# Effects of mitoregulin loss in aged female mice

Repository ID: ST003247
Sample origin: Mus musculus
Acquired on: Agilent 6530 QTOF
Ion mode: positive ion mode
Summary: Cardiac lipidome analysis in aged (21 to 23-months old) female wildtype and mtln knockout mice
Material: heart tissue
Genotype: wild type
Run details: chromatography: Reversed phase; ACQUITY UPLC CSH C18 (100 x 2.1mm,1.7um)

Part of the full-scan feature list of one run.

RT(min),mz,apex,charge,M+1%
0.88,444.247,5.4e3,2,44
0.88,670.406,4.7e3,2,66
0.88,887.476,4.2e3,1,48
0.88,413.265,3.1e3,-,-
0.88,876.498,2.8e3,-,-
0.88,126.102,2.7e3,-,-
0.88,447.607,2.4e3,-,-
0.88,529.819,2.1e3,-,-
0.88,296.184,2.1e3,-,-
0.88,506.276,1.9e3,-,-
0.89,838.543,2.4e4,1,49
0.89,611.392,1.3e4,1,42
0.89,612.242,8.4e3,1,36
0.89,379.229,7.3e3,2,44
0.89,384.584,6.1e3,-,-
0.89,329.063,4.3e3,-,-
0.89,904.550,3.9e3,1,51
0.89,280.521,3.1e3,-,-
0.89,765.417,2.9e3,-,-
0.89,159.065,2.6e3,-,-
0.89,618.313,2.2e3,-,-
0.89,755.433,2.1e3,-,-
0.89,1096.743,2.1e3,-,-
0.90,468.200,2.1e4,-,-
0.90,399.594,1.5e4,-,-
0.90,421.275,8.0e3,-,-
0.90,314.231,6.2e3,-,-
0.90,405.795,5.3e3,2,60
0.90,251.116,3.3e3,-,-
0.90,308.135,2.8e3,-,-
0.90,596.271,2.5e3,-,-
0.90,426.784,2.1e3,-,-
0.90,198.150,1.8e3,-,-
0.92,576.370,1.3e4,2,63
0.92,366.254,1.0e4,-,-
0.92,342.263,9.7e3,-,-
0.92,388.243,9.2e3,-,-
0.92,464.805,8.2e3,2,39
0.92,452.234,6.5e3,-,-
0.92,1195.757,6.4e3,1,69
